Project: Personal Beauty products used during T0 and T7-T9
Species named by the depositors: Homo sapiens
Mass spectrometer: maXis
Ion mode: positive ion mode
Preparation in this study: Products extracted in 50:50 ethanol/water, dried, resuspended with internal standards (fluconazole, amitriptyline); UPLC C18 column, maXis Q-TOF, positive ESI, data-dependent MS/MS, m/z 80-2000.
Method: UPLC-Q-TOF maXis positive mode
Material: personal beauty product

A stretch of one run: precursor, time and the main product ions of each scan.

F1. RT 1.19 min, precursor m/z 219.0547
       mz rel. int.
   85.054         4
   87.024         5
   96.031         4
   96.999         2
  105.039        11
  112.989         2
  114.043         9
  114.063         3
  115.006         2
  123.117         3
  125.054         6
  133.017         3
  134.059        16
  143.066         3
  147.120         3
  149.094         3
  153.885         2
  154.075       100
  154.102         3
  155.111         1
  155.891         2
  155.936         2
  155.968         1
  158.081         1
  173.044         2
  191.059         2
  209.082         3
  219.058         4

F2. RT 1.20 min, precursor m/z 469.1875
       mz rel. int.
  157.082        58
  158.086        36
  198.052        34
  214.990         9
  259.162        32
  275.121        40
  287.258        33
  315.139        28
  323.108        36
  331.181        21
  332.847        13
  333.112        19
  335.096       100
  335.139        26
  336.094        38
  337.104        97
  338.288        19
  375.040        36
  378.315        27
  380.042        23
  411.042        18

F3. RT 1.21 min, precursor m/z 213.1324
       mz rel. int.
  117.063        31
  118.922        20
  133.042        20
  142.978        14
  146.087       100
  147.086        26
  207.055         9

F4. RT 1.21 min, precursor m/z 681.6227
       mz rel. int.
  154.073       100
  155.066        38
  156.073        41
  202.028        11
  229.945        17
  248.082        31
  263.020        23
  292.974        12
  306.956        28
  307.144        46
  336.097        21
  407.499        28
  408.077        29
  424.229        15
  434.093        22
  435.884        31
  547.523        70
  547.567        30
  547.884        11
  548.030        38
  549.532        37
  549.574        26
  556.529        29
  615.086        22

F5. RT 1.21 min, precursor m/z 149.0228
       mz rel. int.
   96.034        27
  105.036        31
  121.041        24
  126.053        26
  133.019        24
  149.023       100

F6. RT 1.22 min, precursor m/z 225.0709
       mz rel. int.
  109.101        34
  149.022       100
  150.024        34
  151.028        37
  154.068        41
  157.083        38
  158.069        33
  165.083        32
  177.053        26
  178.059        31
  179.056        38
  182.085         4
  209.157        23

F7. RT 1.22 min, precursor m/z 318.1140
       mz rel. int.
  114.948        41
  150.067        52
  157.085       100
  190.022        43
  201.018        38
  205.034        34
  216.053        38
  218.030        31
  218.053        37
  222.043        27
  246.022        31
  249.063        57
  252.071        63
  256.045        55
  258.050        44
  259.069        48
  260.062        26
  261.070        56
  276.088        43
  298.791        11
  300.984        26
  318.110        68

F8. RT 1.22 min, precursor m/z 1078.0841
       mz rel. int.
  157.083       100
  158.085        31
  313.930         4
  589.058        22
  646.985        20
  715.929        16
  871.895        20
  898.499        27
  937.651        21

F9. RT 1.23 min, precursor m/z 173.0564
       mz rel. int.
   96.032         5
  105.035        17
  114.051         9
  115.009         5
  119.085         6
  125.051         6
  134.060         7
  138.179         3
  154.048         7
  154.075       100
  169.038         4
  173.055        14

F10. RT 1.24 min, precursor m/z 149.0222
       mz rel. int.
   96.030        36
  105.037        40
  107.883        28
  114.020        41
  121.022        25
  126.050        40
  135.097        29
  149.023       100

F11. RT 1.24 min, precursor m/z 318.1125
       mz rel. int.
   84.098        17
   84.940        34
  113.942        26
  127.955       100
  143.964        20
  146.990        37
  157.080        33
  186.109        26
  199.021        45
  203.021        31
  205.029        32
  209.027        27
  216.044        41
  217.050        37
  231.050        27
  232.063        17
  261.066        36
  276.028        33
  296.161        26
  316.124        42

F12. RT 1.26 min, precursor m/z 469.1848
       mz rel. int.
  202.936         5
  209.073        26
  252.952        33
  333.093        38
  333.166        45
  334.105        26
  334.135        27
  335.094       100
  336.093        55
  337.104        52
  338.287        31
  375.112        45
  377.034        42
  394.963        49
  395.702        12
  396.984        15

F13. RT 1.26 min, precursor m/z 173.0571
       mz rel. int.
  105.038        17
  105.060        16
  109.100         5
  114.046        18
  117.091        11
  119.085        13
  133.016        10
  134.059        18
  135.872         6
  154.075       100
  173.060        18

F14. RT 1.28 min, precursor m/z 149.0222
       mz rel. int.
   93.034        16
   96.034        25
  105.009        14
  105.037        44
  106.080         4
  114.043        17
  117.047        46
  119.131         5
  121.027        17
  122.027        11
  130.968        19
  149.022       100

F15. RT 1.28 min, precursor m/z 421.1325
       mz rel. int.
   88.961         5
  157.083        59
  182.909        16
  182.990        36
  191.059        96
  193.051        38
  207.032        51
  213.922        46
  228.948        45
  241.038       100
  242.040        90
  287.044        83
  287.076        44
  305.047        46
  322.108        34
  323.122        46
  405.310        27

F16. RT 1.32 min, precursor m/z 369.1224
       mz rel. int.
  129.003         9
  130.976        15
  146.970        10
  148.988        12
  157.080         7
  177.050         7
  185.010         9
  187.030        12
  188.013        13
  189.018        21
  191.021         9
  198.069        11
  205.014        18
  205.045        18
  207.032        32
  207.062         8
  208.037         8
  214.836         9
  234.027        10
  235.024        26
  235.999         9
  236.041        12
  236.115         6
  237.029         8
  237.185         9
  254.055        10
  277.057         6
  307.151         7
  321.089         9
  321.121         8
  323.033         8
  323.117       100
  324.121         6
  324.166        10
  325.116        18
  325.801         6

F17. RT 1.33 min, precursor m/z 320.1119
       mz rel. int.
  100.952        44
  117.968        14
  128.962        46
  130.976        84
  132.950        18
  133.083       100
  134.089        43
  148.987        32
  150.145        35
  158.957        36
  164.968        35
  165.991        36
  172.950        21
  175.994        50
  176.012        35
  184.986        52
  187.007        49
  187.079        51
  188.010        30
  189.022        38
  204.048        41
  205.025        94
  207.030        68
  216.038        54
  220.022        47
  222.029        48
  224.030        50
  231.089        27
  234.051        34
  276.091        19
  278.079        35
  278.127        43
  279.086        32
  318.111        38
  320.112        46

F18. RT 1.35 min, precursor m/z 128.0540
       mz rel. int.
  105.037        44
  109.030        55
  114.043       100
  115.014        51

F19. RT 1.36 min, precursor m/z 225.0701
       mz rel. int.
  121.028        47
  135.125        24
  149.026        36
  149.046        50
  150.025       100
  151.033        31
  158.071        42
  166.042        25
  177.050        12
  178.057        61
  179.053        26
  197.077        44
  205.134         9

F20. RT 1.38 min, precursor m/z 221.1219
       mz rel. int.
   87.026         2
   96.032         2
  105.037         6
  114.043         3
  114.999         1
  115.046         1
  124.977         1
  125.052         3
  127.052         2
  127.975         1
  130.861         1
  134.058         2
  149.022        11
  154.075       100
  154.105         4
  155.077         1
  156.072         2
  173.049         3
  175.095         1
  177.054        13
  191.059         1
  207.052         1
  209.069         2

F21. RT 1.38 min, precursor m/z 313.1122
       mz rel. int.
   79.950         8
   98.963         8
  116.964         8
  127.973         8
  138.989        11
  139.035         9
  142.994         9
  149.060        14
  154.075         9
  154.976        14
  156.006         9
  156.996        17
  161.011         8
  162.009         7
  171.010        16
  172.989         8
  177.073        10
  179.018         9
  197.025        30
  198.027         9
  202.039         7
  213.028        16
  214.044         9
  215.038        26
  216.039        13
  217.051         7
  217.100        14
  219.053        14
  237.058        11
  243.072         8
  254.948         8
  255.072        17
  293.151        23
  295.019         8
  295.105         7
  313.114       100

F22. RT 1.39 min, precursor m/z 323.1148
       mz rel. int.
  115.144         3
  118.938        10
  130.977        14
  143.947        12
  148.988        29
  163.061        11
  164.984         9
  165.991        25
  177.932         7
  187.008        20
  187.082        12
  191.059        10
  195.025        13
  203.018         7
  205.017        27
  206.018        10
  207.032        73
  209.033        11
  220.034        11
  222.026        11
  224.045        14
  228.023        10
  233.039        12
  234.063        13
  239.047        12
  278.074         9
  278.097        10
  299.141        11
  323.116       100

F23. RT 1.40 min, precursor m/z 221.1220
       mz rel. int.
   87.025         2
   89.105         1
   96.036         2
  105.038         4
  107.036         4
  114.045         4
  115.037         1
  125.052         3
  127.984         2
  133.051         2
  134.059         2
  145.068         2
  149.022        19
  151.023         1
  154.074       100
  154.102         2
  155.073         6
  155.996         1
  156.074         2
  167.035         2
  171.035         2
  172.052         1
  173.055         2
  177.054        17
  179.071         2
  180.987         1
  189.044         1
  190.046         1
  191.059         2
  194.094         1
  203.086         1
  203.143         2
  210.071         1

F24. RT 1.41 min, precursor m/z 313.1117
       mz rel. int.
   80.943         9
   96.954        13
  139.033        12
  142.978         8
  150.984         8
  153.011         8
  156.996        16
  158.995         8
  161.004         9
  171.031        10
  173.052        10
  179.017        10
  180.017         9
  180.992         8
  185.029         8
  187.101         8
  195.084         8
  197.026        28
  197.077        10
  213.047        23
  214.041         9
  215.040        15
  216.047         8
  217.034         7
  217.094         7
  235.121        10
  237.059         7
  254.071        12
  255.067        26
  256.074         8
  257.074         8
  267.085         9
  273.082        10
  293.156        19
  311.120        20
  313.112       100

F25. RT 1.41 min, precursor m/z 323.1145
       mz rel. int.
  100.932        20
  102.956        18
  112.970        22
  130.980        18
  131.980        16
  134.873        18
  137.957        24
  146.965        21
  148.988        38
  187.004        32
  189.022        51
  190.087        21
  205.016        19
  206.015        15
  206.766        22
  207.031        75
  207.238         7
  208.035        42
  220.066        16
  221.037        17
  222.019        13
  224.029        20
  225.042        25
  231.975        14
  234.057        23
  257.099        14
  278.080        16
  279.075        26
  305.001        12
  321.117         4
  323.111       100

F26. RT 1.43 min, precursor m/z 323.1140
       mz rel. int.
  100.972        21
  101.060        21
  111.036        12
  114.982        20
  117.093        18
  130.978        27
  134.970        20
  144.054        14
  145.962        16
  146.973        22
  148.992        18
  163.003        42
  166.001        16
  171.138        12
  176.014        23
  177.996        24
  180.005        19
  189.019        41
  190.035        15
  191.015        14
  191.879        15
  197.091        19
  205.018        19
  206.036        18
  207.032        90
  208.034        15
  224.035        16
  226.033        22
  251.059        19
  278.087        14
  279.079        18
  289.222        22
  293.018        16
  321.141        14
  321.161        17
  323.112       100

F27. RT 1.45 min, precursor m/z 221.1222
       mz rel. int.
   95.090         1
   96.031         2
   97.032         2
  103.083         2
  105.036         8
  112.991         2
  114.041         2
  115.006         3
  116.037         2
  125.054         4
  133.016         2
  134.057        10
  139.110         1
  145.065         2
  149.022        29
  149.959         2
  153.887         2
  154.030         2
  154.074       100
  154.106         3
  154.141         1
  154.910         1
  155.070         5
  155.855         1
  156.074         4
  156.157         1
  162.922         2
  163.079         1
  165.037         2
  171.028         2
  171.067         1
  173.046         2
  175.093         3
  177.055        17
  191.053         3
  209.068         3

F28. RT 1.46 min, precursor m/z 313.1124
       mz rel. int.
   85.100        14
   87.073        12
   91.051        10
   95.053        11
   98.956        10
  117.024        13
  124.970        11
  142.978        26
  149.059        12
  151.010        14
  156.997        10
  157.023        12
  160.009        12
  166.984        12
  178.014        11
  179.017        12
  197.030        21
  211.042        15
  213.040        12
  214.041        13
  215.040        42
  216.043        21
  217.097        13
  237.059        10
  244.077        15
  251.090        10
  253.076        12
  255.071        29
  270.076        11
  273.083        10
  293.152        29
  293.188        11
  294.156        11
  297.102        10
  311.119        11
  313.114       100

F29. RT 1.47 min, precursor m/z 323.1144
       mz rel. int.
  100.920        17
  101.062        25
  105.042        21
  107.955        16
  116.958        20
  117.091        18
  117.931        20
  130.977        13
  131.948        18
  135.944        23
  144.953        19
  145.965        21
  148.986        18
  161.956        18
  161.999        14
  162.052        24
  164.983        12
  165.986        18
  187.003        15
  188.004        19
  189.017        34
  205.016        25
  207.031        86
  208.032        19
  209.125        14
  220.036        14
  221.010        18
  224.028        15
  233.045        31
  234.051        23
  278.079        18
  292.091        21
  304.109        12
  305.102        20
  321.099        16
  323.118       100

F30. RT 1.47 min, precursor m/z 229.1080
       mz rel. int.
   91.054        30
  105.030        14
  105.044        18
  117.087        10
  118.951        16
  128.957        10
  133.041        28
  147.064        14
  147.854         7
  148.987        17
  149.993        13
  151.037        15
  159.964        14
  161.059        15
  161.082         5
  162.061       100
  162.204         3
  162.830         4
  163.061        17
  164.991         4
  165.968        12
  166.997        10
  184.110         7
  187.003         4
  189.018        31
  194.127         3
  194.997        10
  205.040        17
  207.031        45
  208.034         8
  209.027        17
  211.128        16
